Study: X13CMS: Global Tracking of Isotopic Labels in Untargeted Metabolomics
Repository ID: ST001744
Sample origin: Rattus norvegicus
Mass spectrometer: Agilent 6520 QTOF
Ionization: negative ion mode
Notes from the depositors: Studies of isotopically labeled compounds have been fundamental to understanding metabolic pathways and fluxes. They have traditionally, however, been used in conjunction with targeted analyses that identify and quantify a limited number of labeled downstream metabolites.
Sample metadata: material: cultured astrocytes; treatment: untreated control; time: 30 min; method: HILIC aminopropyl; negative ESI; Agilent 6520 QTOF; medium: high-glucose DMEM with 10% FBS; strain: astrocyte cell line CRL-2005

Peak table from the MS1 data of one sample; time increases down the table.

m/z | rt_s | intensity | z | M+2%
1448.976 | 939 | 2.7e3 | - | -
920.027 | 940 | 1.2e4 | - | -
307.026 | 940 | 1.2e4 | - | -
799.035 | 940 | 7.3e3 | - | -
932.013 | 940 | 4.1e3 | - | -
1166.528 | 940 | 3.6e3 | - | -
950.010 | 941 | 8.0e3 | - | -
1102.994 | 941 | 6.1e3 | - | -
1236.999 | 941 | 4.2e3 | - | -
1312.974 | 941 | 4.0e3 | 1 | -
1330.010 | 941 | 3.4e3 | - | -
1440.982 | 941 | 3.2e3 | - | -
263.068 | 941 | 3.1e3 | - | -
1115.017 | 941 | 2.6e3 | - | -
1044.523 | 941 | 2.5e3 | 2 | -
961.530 | 942 | 7.2e3 | - | -
1317.998 | 942 | 4.0e3 | - | -
1172.482 | 942 | 3.6e3 | - | -
1318.511 | 942 | 2.9e3 | - | -
1523.982 | 942 | 2.8e3 | - | -
1184.501 | 943 | 4.0e3 | - | -
1143.996 | 943 | 3.3e3 | - | -
1511.983 | 943 | 3.2e3 | - | -
1021.501 | 943 | 3.1e3 | - | -
1336.464 | 943 | 2.8e3 | - | -
980.505 | 943 | 2.8e3 | - | -
1389.983 | 943 | 2.5e3 | - | -
1008.477 | 943 | 4.1e3 | - | -
1213.485 | 943 | 3.6e3 | - | -
1022.017 | 943 | 2.9e3 | - | -
1324.454 | 943 | 2.4e3 | - | -
1254.975 | 944 | 4.1e3 | - | -
1375.977 | 944 | 3.5e3 | - | -
703.001 | 944 | 3.1e3 | - | -
1061.501 | 945 | 5.0e3 | - | -
1102.501 | 945 | 4.9e3 | - | -
991.518 | 945 | 4.6e3 | - | -
963.025 | 945 | 4.1e3 | - | -
1272.982 | 945 | 2.8e3 | - | -
1154.013 | 946 | 6.7e3 | - | -
909.518 | 946 | 4.6e3 | - | -
1248.014 | 946 | 4.4e3 | - | -
1269.959 | 946 | 3.0e3 | - | -
1227.000 | 946 | 2.7e3 | - | -
1072.015 | 947 | 9.9e3 | - | -
1003.020 | 947 | 4.5e3 | - | -
1418.971 | 947 | 3.0e3 | - | -
1412.003 | 947 | 2.7e3 | - | -
1186.009 | 947 | 2.4e3 | - | -
1278.997 | 947 | 2.4e3 | - | -
826.021 | 948 | 1.1e4 | - | -
1236.006 | 948 | 5.7e3 | - | -
1113.515 | 948 | 5.4e3 | 1 | -
1207.531 | 948 | 3.3e3 | - | -
1257.977 | 948 | 2.9e3 | - | -
130.084 | 948 | 2.7e3 | - | -
1305.986 | 949 | 4.7e3 | - | -
1225.505 | 949 | 3.5e3 | - | -
953.968 | 949 | 2.6e3 | - | -
1486.971 | 949 | 2.5e3 | - | -
1503.979 | 949 | 2.4e3 | - | -
1084.530 | 950 | 5.4e3 | - | -
1429.986 | 950 | 4.0e3 | - | -
1358.991 | 950 | 3.8e3 | - | -
1213.978 | 950 | 3.7e3 | - | -
1096.010 | 950 | 3.1e3 | - | -
1440.987 | 950 | 3.1e3 | - | -
1242.459 | 950 | 2.8e3 | - | -
828.030 | 950 | 2.5e3 | - | -
838.017 | 951 | 9.4e3 | - | -
991.012 | 951 | 7.7e3 | - | -
1020.501 | 951 | 5.4e3 | - | -
821.996 | 951 | 3.8e3 | - | -
885.991 | 951 | 3.3e3 | - | -
1433.970 | 951 | 2.8e3 | - | -
1033.018 | 951 | 2.7e3 | - | -
1245.993 | 951 | 2.5e3 | - | -
1255.984 | 951 | 2.5e3 | - | -
1285.981 | 951 | 2.5e3 | - | -
1278.537 | 951 | 2.4e3 | - | -
1293.976 | 952 | 4.8e3 | - | -
1457.978 | 952 | 3.1e3 | - | -
1265.483 | 952 | 3.0e3 | - | -
951.021 | 952 | 2.7e3 | - | -
1050.489 | 952 | 2.6e3 | - | -
850.013 | 953 | 4.2e3 | - | -
902.995 | 954 | 1.2e4 | - | -
938.500 | 954 | 5.2e3 | - | -
636.036 | 954 | 2.9e3 | - | -
1279.993 | 954 | 2.5e3 | - | -
1037.962 | 954 | 2.5e3 | - | -
768.011 | 955 | 3.6e3 | - | -
1295.484 | 955 | 3.1e3 | - | -
1336.477 | 955 | 2.7e3 | 2 | -
786.017 | 956 | 4.4e3 | - | -
1008.481 | 956 | 4.1e3 | - | -
1319.996 | 956 | 2.8e3 | - | -
1453.992 | 956 | 2.8e3 | - | -
1294.463 | 956 | 2.5e3 | - | -
1214.489 | 957 | 2.6e3 | - | -
1143.502 | 958 | 4.3e3 | - | -
1307.984 | 958 | 2.9e3 | 1 | -
1292.992 | 958 | 2.7e3 | - | -
856.498 | 958 | 5.0e3 | - | -
1248.515 | 958 | 2.9e3 | - | -
1184.994 | 959 | 5.0e3 | - | -
921.018 | 959 | 4.3e3 | - | -
263.069 | 959 | 3.8e3 | - | -
1376.972 | 959 | 3.5e3 | - | -
985.993 | 959 | 3.4e3 | - | -
1155.518 | 959 | 3.3e3 | - | -
1136.993 | 959 | 3.0e3 | - | -
1187.974 | 959 | 2.8e3 | - | -
1469.981 | 960 | 2.9e3 | - | -
1266.487 | 961 | 3.8e3 | - | -
1149.996 | 961 | 2.8e3 | - | -
1238.998 | 961 | 2.6e3 | - | -
1173.497 | 961 | 2.4e3 | - | -
1202.978 | 962 | 3.0e3 | - | -
1103.501 | 962 | 2.9e3 | - | -
1430.988 | 962 | 2.7e3 | - | -
786.517 | 962 | 2.6e3 | - | -
1294.471 | 962 | 2.6e3 | - | -
868.518 | 963 | 4.2e3 | - | -
1404.967 | 963 | 3.5e3 | - | -
1290.008 | 963 | 3.5e3 | - | -
1421.976 | 963 | 2.8e3 | - | -
1278.516 | 963 | 2.8e3 | - | -
1387.977 | 964 | 3.4e3 | - | -
1313.973 | 964 | 2.8e3 | - | -
1090.481 | 965 | 4.1e3 | 1 | -
1078.472 | 965 | 2.7e3 | - | -
1186.006 | 965 | 2.5e3 | - | -
1295.978 | 966 | 3.8e3 | - | -
1476.966 | 966 | 2.9e3 | - | -
1119.472 | 966 | 2.7e3 | 2 | -
1265.482 | 967 | 3.0e3 | 1 | -
884.475 | 967 | 2.7e3 | - | -
1161.984 | 967 | 2.5e3 | - | -
979.501 | 968 | 5.1e3 | - | -
950.519 | 968 | 4.6e3 | - | -
1214.983 | 968 | 2.8e3 | - | -
1271.963 | 968 | 2.8e3 | - | -
1242.458 | 968 | 2.7e3 | - | -
1365.966 | 968 | 2.7e3 | - | -
1354.975 | 968 | 2.4e3 | - | -
803.985 | 968 | 2.4e3 | - | -
827.516 | 969 | 3.4e3 | - | -
992.024 | 969 | 2.9e3 | - | -
1033.018 | 969 | 2.7e3 | - | -
1475.959 | 969 | 2.4e3 | - | -
337.233 | 969 | 2.4e3 | - | -
1458.972 | 971 | 3.1e3 | - | -
1046.028 | 971 | 2.5e3 | - | -
951.023 | 972 | 2.7e3 | - | -
820.994 | 973 | 1.3e4 | - | -
256.234 | 973 | 6.0e3 | - | -
1061.996 | 973 | 3.5e3 | - | -
1470.978 | 973 | 2.8e3 | - | -
1268.987 | 973 | 2.8e3 | - | -
898.501 | 973 | 2.6e3 | - | -
1188.950 | 973 | 2.6e3 | - | -
1272.976 | 973 | 2.5e3 | - | -
1049.482 | 974 | 4.2e3 | - | -
1370.998 | 974 | 3.2e3 | - | -
1178.001 | 974 | 2.7e3 | - | -
857.504 | 974 | 2.5e3 | - | -
1318.513 | 974 | 2.5e3 | - | -
389.113 | 974 | 3.5e3 | - | -
968.492 | 974 | 2.5e3 | - | -
1447.962 | 974 | 2.5e3 | 1 | -
1062.503 | 975 | 2.7e3 | - | -
1131.484 | 976 | 3.7e3 | 1 | -
1155.525 | 976 | 3.0e3 | - | -
940.035 | 977 | 4.0e3 | - | -
815.999 | 978 | 2.8e3 | - | -
554.034 | 978 | 2.6e3 | - | -
1255.485 | 978 | 2.6e3 | - | -
1336.478 | 979 | 2.7e3 | - | -
1144.503 | 980 | 2.7e3 | - | -
1400.988 | 980 | 2.5e3 | - | -
1248.518 | 980 | 2.5e3 | - | -
130.051 | 981 | 4.4e3 | - | -
1255.982 | 981 | 3.0e3 | - | -
1231.985 | 981 | 2.7e3 | - | -
1185.491 | 981 | 2.4e3 | - | -
898.502 | 982 | 2.7e3 | - | -
1407.973 | 982 | 2.4e3 | - | -
1296.976 | 983 | 3.1e3 | - | -
1119.965 | 983 | 2.8e3 | - | -
495.170 | 984 | 3.7e3 | - | -
591.040 | 984 | 2.8e3 | - | -
1351.957 | 984 | 2.7e3 | - | -
1237.529 | 984 | 2.6e3 | - | -
1239.001 | 984 | 2.5e3 | - | -
1308.992 | 984 | 2.5e3 | - | -
992.514 | 984 | 2.5e3 | - | -
212.057 | 985 | 3.3e3 | - | -
1009.490 | 985 | 3.0e3 | - | -
882.026 | 985 | 2.7e3 | - | -
